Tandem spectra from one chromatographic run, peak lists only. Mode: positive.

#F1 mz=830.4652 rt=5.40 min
86.0950 104
101.0672 83
110.0704 124
120.0797 151
147.0773 112
227.1037 84
244.1289 999
261.0895 88
287.1731 110
333.1802 701
334.1852 116
446.2679 110
474.2575 81
587.3389 79

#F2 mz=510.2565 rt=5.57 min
218.1257 206
233.1227 200
254.1152 300
275.6985 229
278.9096 206
282.1293 229
327.8956 203
343.8366 200
367.1978 229
387.7346 235
413.2067 532
495.3182 256
508.2185 200
510.2590 999

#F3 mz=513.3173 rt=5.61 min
95.0878 86
145.0355 84
157.0538 73
209.1176 79
228.1355 68
328.1964 82
333.3931 73
354.1796 77
370.3541 75
392.8167 82
413.0996 70
441.7332 76
511.2981 128
513.3170 999

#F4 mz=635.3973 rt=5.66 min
110.0710 35
129.1012 57
246.0419 24
339.1817 25
340.8973 24
353.1917 26
443.2632 24
471.2412 26
550.4389 25
563.3759 282
564.3783 98
574.5635 23
587.5882 26
635.3969 999

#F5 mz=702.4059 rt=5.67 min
110.0709 28
116.0718 51
229.1557 43
243.1511 33
287.1760 125
333.1813 999
334.1851 202
335.1860 42
361.1743 31
402.2363 36
446.2640 64
474.2602 101
475.2603 28
587.3428 55

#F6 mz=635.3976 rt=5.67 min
84.0815 21
143.1255 22
182.1253 25
222.1310 21
341.1911 26
400.9230 21
432.1008 21
433.7305 24
467.4197 22
500.7927 22
563.3754 259
564.3838 53
565.3851 26
635.3967 999

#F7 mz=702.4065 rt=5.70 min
86.0938 35
116.0699 38
215.1368 33
227.1722 35
229.1566 47
287.1758 133
333.1812 999
334.1838 199
361.1731 36
446.2629 52
447.2696 39
474.2589 161
475.2581 40
587.3436 33

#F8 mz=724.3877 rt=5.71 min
84.0454 332
84.0742 332
101.0763 324
110.0701 350
120.0809 343
136.0742 749
195.0390 295
337.2379 525
356.2400 302
364.2218 704
486.2573 302
519.7967 391
575.7366 332
724.3854 999

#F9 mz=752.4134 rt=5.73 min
84.0790 632
101.0707 617
129.1014 612
159.0919 519
187.1461 564
199.1823 470
201.1221 642
231.0797 999
244.0919 509
248.1049 475
286.1382 859
298.1042 517
456.1538 595
474.1635 512

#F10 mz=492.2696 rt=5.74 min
158.1175 273
169.1356 150
174.0896 234
175.0823 173
243.1510 234
259.1821 229
287.1728 360
289.1578 322
290.1577 153
329.8991 149
333.1812 999
334.1866 153
375.9911 143
465.2542 143

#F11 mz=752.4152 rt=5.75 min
86.0951 464
101.0690 315
129.1020 854
161.0919 408
173.1258 416
187.1434 391
201.1249 859
228.1744 319
229.1190 540
231.0841 999
244.0921 606
286.1380 999
298.1016 429
474.1624 489

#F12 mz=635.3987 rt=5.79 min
155.1189 155
159.1258 163
196.8199 157
275.1276 225
313.1786 189
363.3668 168
380.6739 155
454.2249 195
518.4289 168
526.8000 161
537.2407 174
542.2935 193
563.3776 433
635.3936 999

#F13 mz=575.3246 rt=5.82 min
158.0990 241
162.0733 144
172.1129 238
206.1005 275
229.1529 257
271.1800 999
289.1138 138
299.1796 504
300.1829 158
319.1819 433
438.1986 154
453.1619 156
501.1306 137
509.7923 142

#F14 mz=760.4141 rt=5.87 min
84.0809 348
86.0944 686
129.1023 999
189.0881 361
201.1222 557
229.1190 489
231.0819 419
244.0918 447
298.1050 460
315.1332 585
342.1994 322
437.1971 368
456.1494 501
490.1603 320

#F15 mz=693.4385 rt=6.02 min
86.0950 118
120.0813 84
136.0783 83
243.1103 100
359.8662 78
441.0687 79
519.8103 81
545.9614 90
580.3201 81
621.4199 235
622.0327 103
622.4182 150
644.7662 85
693.4381 999

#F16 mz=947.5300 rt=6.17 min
229.1563 305
263.1421 456
287.1739 526
315.1692 999
384.2262 285
412.2265 312
438.2376 297
462.2378 756
463.2428 411
569.3344 612
577.3021 593
716.3982 525
717.4066 306
831.4650 333

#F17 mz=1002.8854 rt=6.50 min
129.1004 499
200.1103 224
201.1228 195
229.1302 266
231.0781 328
244.0921 387
248.1083 588
250.1094 220
298.1064 510
315.1302 215
359.1411 485
474.1652 999
587.2498 411
588.2516 238

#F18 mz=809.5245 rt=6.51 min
81.0594 45
94.0476 58
110.0718 65
111.1134 44
120.0808 102
231.0834 47
259.0954 58
261.1538 44
441.3026 48
693.3250 48
737.5016 65
738.4965 72
754.6736 45
809.5201 999

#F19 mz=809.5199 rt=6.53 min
129.1001 105
173.0995 54
173.1335 59
183.1085 57
187.1278 54
188.0835 106
194.1294 57
215.1381 66
231.0813 77
314.1325 57
403.1511 62
459.7451 60
530.7311 55
809.5242 999

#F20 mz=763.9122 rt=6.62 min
101.0721 351
129.1015 999
200.1059 736
201.1209 780
226.1181 570
229.1140 450
231.0796 778
243.1465 421
244.0933 388
248.1057 424
284.1625 492
294.1460 367
456.1578 346
474.1673 791

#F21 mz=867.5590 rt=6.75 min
159.0883 110
186.0770 97
195.8451 97
217.0818 111
226.1550 159
231.1540 117
317.2659 113
375.1362 97
401.1622 127
551.2840 94
656.1999 118
795.5642 97
865.5057 101
867.5615 999

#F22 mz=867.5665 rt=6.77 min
129.0990 67
204.0358 61
221.0774 56
256.9623 57
510.2954 57
526.8228 59
607.2522 58
690.6997 60
692.7597 61
709.8163 62
723.1993 61
795.5396 86
807.6296 64
867.5642 999

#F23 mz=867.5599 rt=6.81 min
173.9531 84
185.1694 89
249.1700 86
258.1458 106
435.2096 115
450.8499 99
456.1672 100
577.9182 86
666.8649 84
674.7838 95
689.6077 86
795.5383 99
836.0262 88
867.5641 999

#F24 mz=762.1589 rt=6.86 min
101.0690 387
129.1007 621
130.0871 325
199.1816 416
200.1032 356
201.1235 999
203.0843 487
213.0703 332
231.0782 975
243.1407 320
286.1403 334
315.1297 296
359.1354 313
456.1536 375

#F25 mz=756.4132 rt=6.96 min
86.0942 590
129.1016 999
176.0375 445
199.1780 305
201.1248 654
227.0675 273
228.1728 289
229.1187 650
231.0800 857
244.0933 767
247.0769 369
284.1600 539
286.1385 382
474.1658 271

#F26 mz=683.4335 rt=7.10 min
129.1038 44
156.0711 42
345.2385 81
368.7295 42
492.2917 57
547.2347 43
564.1657 45
597.3043 52
600.7393 42
626.2440 61
651.4111 57
670.8598 47
679.9168 59
683.4331 999

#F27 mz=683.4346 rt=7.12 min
82.0756 28
137.0583 28
215.0681 30
246.1106 28
365.0854 28
416.1996 28
476.2849 37
519.2438 33
592.5961 29
625.7616 31
680.9225 42
681.4362 49
681.8099 28
683.4324 999

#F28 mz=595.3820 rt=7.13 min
129.1035 43
171.0619 41
187.1496 41
244.1062 34
272.9260 34
301.1370 42
313.2210 37
319.1877 33
339.2138 31
404.3135 32
407.4093 34
446.2693 35
466.0195 34
595.3813 999

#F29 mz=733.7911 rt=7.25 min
86.0969 630
129.1012 894
147.1160 467
185.1634 530
218.1496 496
231.0808 464
232.0802 337
242.1878 561
254.1497 498
344.1647 999
353.2161 316
365.2132 395
478.2955 359
627.4218 332

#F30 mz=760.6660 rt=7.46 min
86.0964 580
129.1010 300
155.1196 344
176.0395 381
183.1151 358
187.1416 377
201.1247 723
213.0706 314
229.1164 397
231.0802 999
244.0915 723
284.1595 308
286.1384 564
474.1610 592

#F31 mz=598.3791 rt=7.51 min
117.0884 170
120.0802 132
147.1160 128
165.1093 153
169.1881 168
301.1396 143
304.1364 134
349.9529 149
444.0713 126
456.4008 132
478.2740 126
518.2883 157
569.3798 218
598.3768 999

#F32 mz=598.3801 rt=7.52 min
70.9467 103
169.1288 91
200.9271 86
291.6819 94
303.1632 88
310.8470 88
371.2344 96
432.7377 95
470.2393 94
563.8641 87
569.8669 178
595.3839 87
596.3915 142
598.3784 999

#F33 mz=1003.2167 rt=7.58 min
129.1006 332
200.1026 310
216.1074 228
231.0832 546
244.0917 334
286.1449 220
359.1392 222
376.2484 185
456.1509 189
457.1418 256
474.1626 999
475.1561 234
587.2521 360
700.3320 207

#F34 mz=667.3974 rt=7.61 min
129.1059 187
164.9281 130
231.1540 128
246.1607 136
252.8743 134
298.8794 126
341.1436 171
343.2213 153
372.7182 136
393.1712 140
412.8850 136
656.3627 132
658.5954 130
667.4056 999

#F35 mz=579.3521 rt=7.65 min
129.0990 77
130.1031 134
135.0110 128
180.1188 112
238.9930 88
262.0670 78
298.1340 85
301.1388 168
386.2719 106
470.8214 84
494.9908 79
576.4081 102
576.8689 155
579.3499 999

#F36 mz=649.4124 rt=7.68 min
64.9054 98
89.0586 92
157.1045 107
323.1708 103
343.2100 90
371.2245 98
376.2071 99
389.2429 94
406.2174 124
418.4251 91
461.8148 95
591.4497 113
621.4020 88
649.4081 999

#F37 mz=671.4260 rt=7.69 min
117.0916 102
137.1048 108
213.0670 89
240.9176 93
327.0815 89
431.7950 92
437.2318 87
498.8148 90
500.0677 109
528.7591 93
642.4322 201
668.4089 106
669.4131 96
671.4260 999

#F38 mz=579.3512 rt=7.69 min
82.9569 123
164.9254 143
285.1754 314
301.1393 368
303.1457 128
303.1878 284
304.1873 139
321.1946 162
346.1885 146
411.7827 153
523.2969 132
576.4190 253
577.4116 196
579.3514 999

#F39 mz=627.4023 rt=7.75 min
103.0405 100
144.0602 111
262.1250 124
287.2107 128
327.2219 106
372.1887 108
416.3094 105
472.8077 111
542.1177 108
598.4001 111
598.9106 101
624.0309 108
624.3777 131
627.3980 999

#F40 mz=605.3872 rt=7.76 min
108.0790 177
117.0927 144
179.1275 142
195.1000 146
234.9107 162
268.1423 144
301.1411 156
327.2648 130
328.2294 132
384.2153 148
400.8950 136
598.1642 197
603.4222 148
605.3851 999

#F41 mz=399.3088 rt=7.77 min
85.0321 137
115.9682 113
127.9990 119
171.1148 104
203.0260 104
291.2710 121
296.2862 208
325.2110 102
329.8846 104
341.2504 130
360.8774 102
361.1683 121
380.3130 115
399.3063 999

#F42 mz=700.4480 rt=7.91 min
108.0852 125
166.0892 92
325.2203 105
327.2280 351
327.2765 98
328.2300 109
335.1920 96
363.3365 98
371.2363 92
373.2316 436
477.2792 130
595.3725 91
634.7451 98
700.4471 999

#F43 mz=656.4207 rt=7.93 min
100.0794 56
101.0963 59
117.1100 55
134.9994 59
225.1782 57
269.1133 61
313.1925 80
338.8779 68
351.2498 82
362.8606 57
373.2318 71
627.4018 87
627.9237 79
656.4203 999

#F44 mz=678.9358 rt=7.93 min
117.0973 99
130.0562 106
278.2425 99
291.1048 100
329.1989 123
351.2505 999
352.2553 254
353.2728 196
389.2557 92
574.2824 106
625.8063 132
643.4160 92
677.4174 102
678.9354 771

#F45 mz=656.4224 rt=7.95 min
108.0872 58
124.1176 55
142.8981 61
166.9176 56
180.0653 57
195.1500 66
305.2398 74
325.2074 70
354.2689 59
361.2174 59
419.2672 61
423.7813 58
477.2702 60
656.4182 999

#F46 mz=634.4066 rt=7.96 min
101.0962 158
158.9668 125
186.1256 99
226.9517 128
278.8928 95
287.1128 102
301.1392 165
302.1382 121
303.2218 120
327.2217 100
337.1747 99
605.4020 136
606.4064 160
634.4108 999

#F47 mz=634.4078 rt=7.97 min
164.1758 89
273.1726 89
301.1375 135
302.1479 117
307.0036 86
317.1576 94
339.2113 89
349.2842 105
351.2555 117
375.1915 103
389.2511 90
433.2341 105
579.3630 90
634.4088 999

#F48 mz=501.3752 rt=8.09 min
98.9746 103
107.0891 107
157.0635 107
165.1807 111
223.1155 85
243.1410 123
267.0137 91
300.8797 94
308.8484 97
324.1934 100
327.2035 91
386.8420 104
451.2086 104
501.3730 999

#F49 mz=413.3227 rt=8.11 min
109.1231 90
133.0981 81
135.1356 82
193.1252 90
208.0592 123
235.1169 105
300.8757 147
301.1367 88
322.8598 108
337.2075 105
339.9033 100
368.8783 85
398.2722 82
413.3233 999

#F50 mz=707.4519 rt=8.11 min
108.0831 64
117.0906 76
147.0629 64
183.1031 84
197.1155 65
328.2408 63
334.7188 72
353.2518 112
391.1866 64
458.8332 66
480.1408 64
637.3969 62
678.4483 89
707.4592 999

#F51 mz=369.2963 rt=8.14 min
124.0822 152
138.9078 128
157.1060 152
177.0662 136
199.0686 136
209.0928 128
210.1002 143
215.1089 141
234.0796 134
283.1852 143
324.3304 293
327.2278 374
328.2276 145
369.2969 999

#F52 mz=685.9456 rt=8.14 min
90.9825 94
108.0872 102
161.0828 100
234.1861 134
243.7554 91
290.1660 87
303.1442 87
332.2031 90
389.2454 137
441.1479 90
441.9249 91
466.7966 87
675.1455 87
685.9417 999

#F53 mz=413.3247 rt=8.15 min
91.0565 86
95.0838 75
119.0859 70
125.9984 74
168.0728 73
172.0835 80
218.0873 79
229.2084 78
254.8728 92
296.8926 85
362.8363 87
375.2514 79
395.3103 75
413.3247 999

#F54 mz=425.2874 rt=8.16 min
133.0592 117
149.1314 138
164.9356 123
181.0965 151
222.9095 140
240.9195 136
255.9943 131
273.9153 119
313.1221 123
322.8670 117
324.3297 174
340.2186 117
383.2495 134
425.2841 999

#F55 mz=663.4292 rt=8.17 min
101.0623 77
107.0871 72
130.0471 67
157.1433 77
196.0257 73
204.1521 129
305.1495 77
313.2185 74
317.1617 69
329.1917 69
375.1627 79
406.9880 71
634.9232 122
663.4286 999

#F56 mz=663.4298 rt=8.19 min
129.1022 87
161.0803 76
166.1276 105
190.0408 79
209.1447 88
245.0764 92
278.9062 78
353.9923 80
369.1688 76
375.2015 104
428.8343 76
610.8926 87
618.0281 86
663.4306 999

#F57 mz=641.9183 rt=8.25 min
117.0971 166
188.1054 134
238.8762 130
245.1417 132
276.0582 151
315.1847 199
327.2303 205
346.2440 138
373.2267 134
442.8658 134
447.2694 218
549.8469 132
639.3996 176
641.9154 999

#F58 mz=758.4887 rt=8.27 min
86.0965 111
125.0763 108
146.0618 119
201.1225 207
219.0837 119
240.9286 127
275.2049 145
286.1371 189
333.1532 113
474.2162 122
480.7205 111
505.3361 113
677.3582 111
758.4894 999

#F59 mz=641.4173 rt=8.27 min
86.0968 109
117.0519 109
174.0424 103
175.1298 117
196.0197 103
254.9363 98
370.8818 101
389.2133 99
405.3055 115
437.2276 112
464.2146 104
612.4055 106
612.9103 103
641.4140 999

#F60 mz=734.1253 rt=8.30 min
86.0934 480
129.1011 511
147.1131 380
157.1335 249
187.1434 291
218.1517 426
231.0828 413
254.1511 363
272.1611 353
316.1650 343
344.1637 999
365.2185 320
443.2312 245
707.9787 258

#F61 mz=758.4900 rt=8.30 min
115.0787 106
129.1038 107
173.1293 152
216.0987 121
230.0943 124
231.0803 120
291.2204 110
298.1033 123
342.1431 110
409.1409 123
474.1656 135
625.3394 110
756.4349 119
758.4842 999

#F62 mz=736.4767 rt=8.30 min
129.1027 208
185.1298 199
213.1571 148
218.1513 243
229.1183 130
231.0797 138
242.1875 162
254.1493 176
316.1660 222
344.1558 213
345.1697 145
365.2172 138
478.3200 147
736.4788 999

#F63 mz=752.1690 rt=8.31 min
199.1803 566
201.1230 999
213.0694 570
228.1719 570
229.1207 562
231.0807 573
243.1422 730
244.0936 515
248.1072 784
286.1378 608
298.1049 581
456.1588 597
474.1548 753
750.4717 542

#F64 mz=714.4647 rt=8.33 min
108.0873 84
117.0915 78
158.1244 61
197.1213 60
202.0897 69
205.1050 82
217.0846 60
233.1790 62
245.1075 66
389.2510 63
433.1430 81
506.3310 67
532.0742 61
714.4601 999

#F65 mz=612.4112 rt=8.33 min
80.9467 96
95.0839 80
144.0769 71
176.1390 76
186.1149 75
188.1436 68
193.1944 69
229.2116 91
298.7798 71
335.2503 95
447.2933 83
491.3531 81
557.0259 74
612.4111 999

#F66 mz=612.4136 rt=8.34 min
95.0841 72
114.0795 82
134.0175 73
150.1386 80
159.1437 87
240.9181 74
301.1525 72
322.3252 80
355.2508 81
366.2305 73
491.3074 99
544.0134 70
594.5687 85
612.4127 999

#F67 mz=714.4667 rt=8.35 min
134.0152 87
169.0994 118
300.8848 89
307.2444 86
391.0462 83
405.2704 94
437.1944 114
574.1028 85
651.3871 81
685.4543 92
687.4657 85
711.4214 136
712.4380 110
714.4620 999

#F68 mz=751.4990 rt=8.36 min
86.0968 697
129.1006 261
159.0961 399
201.1208 323
227.0670 401
229.1180 522
231.0826 465
244.0940 316
248.1069 406
376.2526 277
457.1353 254
474.1702 536
749.4988 362
751.4999 999

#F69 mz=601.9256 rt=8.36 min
90.9713 515
175.1302 722
301.1357 561
301.2112 999
345.2379 722
345.2800 500
369.0702 522
389.2478 845
417.2923 592
418.0236 515
447.2881 522
505.3306 707
542.3270 553
600.0540 522

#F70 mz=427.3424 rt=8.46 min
81.0727 70
90.9777 66
158.9643 82
175.1078 67
183.1452 124
218.7591 64
224.1137 76
285.0309 72
301.2168 66
313.2076 66
324.3286 101
331.2193 95
425.3487 79
427.3436 999

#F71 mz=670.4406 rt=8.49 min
117.0895 167
151.0692 192
166.0880 172
172.1894 172
177.1259 243
227.1324 169
339.0932 167
366.9521 174
436.9239 169
520.3315 172
658.7639 180
667.4133 250
668.4736 255
670.4402 999

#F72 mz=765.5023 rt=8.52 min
101.0990 118
117.0897 127
157.1283 148
167.1321 122
184.1147 125
293.1797 148
400.8463 125
401.1130 122
406.3315 135
437.1956 226
478.7472 115
728.4049 122
763.5544 160
765.5004 999

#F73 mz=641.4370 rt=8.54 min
117.0483 46
133.0869 55
175.1282 54
301.2122 70
337.2238 43
342.2257 44
350.9971 46
363.2552 48
389.2572 75
441.2633 44
497.3359 55
620.9607 52
639.4201 63
641.4401 999

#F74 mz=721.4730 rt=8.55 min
157.1194 56
245.0839 62
246.1370 57
266.9863 57
324.8976 53
327.2289 68
347.9386 53
595.8803 64
649.4223 57
664.5762 57
692.4579 53
698.2842 51
719.4001 58
721.4751 999

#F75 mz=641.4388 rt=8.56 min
164.9371 55
184.0493 51
305.8561 48
311.1144 49
313.2711 48
343.2150 111
391.3573 47
458.1966 50
470.8014 82
575.1949 51
581.0695 68
598.1815 48
622.4081 55
641.4357 999

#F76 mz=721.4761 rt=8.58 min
103.0737 128
157.1190 121
164.9260 119
196.0232 124
347.2078 122
429.3011 126
432.9541 131
473.1508 121
491.2780 188
636.8978 121
695.4514 139
699.1239 126
719.5401 142
721.4736 999

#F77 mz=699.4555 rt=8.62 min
108.0833 72
117.0972 78
139.0696 79
166.1380 77
175.1300 80
175.9991 72
241.9310 96
432.3410 88
487.8256 93
540.2820 81
639.7690 107
670.9594 91
696.4226 81
699.4589 999

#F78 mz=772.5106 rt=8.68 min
103.0387 135
108.0885 97
137.1076 93
157.1014 93
220.0063 97
313.2004 149
371.2338 110
434.2369 95
608.0721 93
678.7009 103
709.4249 109
713.1323 95
713.8226 92
772.5089 999

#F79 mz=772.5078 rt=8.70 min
103.0409 137
103.0771 68
136.9728 73
244.1664 67
308.2286 68
412.2729 69
467.8087 74
476.2134 73
505.8123 73
545.2627 67
571.3068 73
709.4276 79
751.4330 70
772.5105 999

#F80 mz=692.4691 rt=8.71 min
120.0808 79
131.0722 68
182.0966 73
244.1322 73
300.8818 129
345.2365 73
444.7733 76
475.8838 81
505.3250 97
600.0018 73
618.4064 72
626.0978 69
669.4376 80
692.4674 999

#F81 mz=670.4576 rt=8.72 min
89.0592 47
94.0637 43
117.0914 44
292.2271 41
302.8051 39
311.0943 50
447.3055 37
609.9976 44
621.4055 39
667.3940 53
667.4984 39
668.0750 44
668.3986 41
670.4598 999

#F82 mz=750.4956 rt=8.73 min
118.1003 60
129.1066 63
157.1270 90
197.1169 74
229.1157 57
243.8470 67
359.1373 58
375.2007 75
457.3388 60
484.8033 59
581.9100 68
606.1054 74
747.8965 62
750.4958 999

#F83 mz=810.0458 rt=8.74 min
120.0832 91
279.1803 89
293.7141 99
302.7083 93
303.1581 88
305.2419 175
307.0123 84
313.2720 89
319.1685 149
460.7718 100
578.7206 88
807.5386 92
808.5300 146
810.0500 999

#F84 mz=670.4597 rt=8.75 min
117.0889 36
157.1271 27
197.1171 27
299.0705 26
313.1984 39
347.2090 29
385.7668 26
398.2396 26
410.1616 27
560.1495 27
563.3936 33
667.4048 32
668.4070 50
670.4572 999

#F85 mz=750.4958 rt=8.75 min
117.0918 295
134.0251 233
171.0745 173
263.1352 212
291.2180 181
298.1184 173
317.0166 171
371.2407 212
433.2411 290
434.2513 173
472.1067 194
607.8690 176
666.4184 184
750.4963 999

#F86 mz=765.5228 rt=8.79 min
117.0978 81
131.0702 66
137.1079 103
175.1315 101
185.8883 61
223.1379 63
273.1840 66
364.2981 63
405.2508 62
686.7129 65
696.5084 67
728.5062 79
740.5154 64
765.5203 999

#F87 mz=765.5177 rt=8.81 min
117.0913 80
177.1069 82
221.0816 83
264.8564 90
316.1989 88
331.2094 83
435.1044 80
625.7452 90
711.4578 90
728.4829 81
729.9980 80
762.8279 89
763.5155 92
765.5178 999

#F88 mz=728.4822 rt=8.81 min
107.9660 82
142.9393 77
157.1202 91
177.1148 81
179.1233 79
196.9939 116
197.1167 79
200.7956 98
386.9032 79
477.3042 102
673.7896 82
699.4859 143
709.4813 103
728.4799 999

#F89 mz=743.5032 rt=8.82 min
117.0526 52
117.0926 51
147.1024 59
270.1921 51
312.6879 47
317.2072 47
505.3434 52
519.8312 52
530.5556 52
593.8341 50
595.0604 48
651.4266 55
740.6033 66
743.5052 999

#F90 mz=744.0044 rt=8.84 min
158.9634 96
186.1290 117
336.2129 106
381.7114 114
389.1580 106
391.4319 109
429.3050 103
459.7936 102
474.8386 96
502.0497 96
677.9402 102
742.1522 144
742.4602 196
744.0052 999

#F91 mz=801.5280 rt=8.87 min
89.0550 70
108.0834 75
117.0891 68
172.0918 73
267.1478 76
322.8465 73
383.2895 76
385.0663 86
425.3185 71
641.1064 96
707.4946 83
710.4271 71
741.8276 78
801.5254 999

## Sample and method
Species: Mus musculus
Instrument: maXis
This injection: material: feces; time: day of treatment: d5; method: C18 reverse phase, positive ESI LC-MS/MS; treatment: HMO in drinking water; treatment stage: Treatment
Keywords: Metabolomics
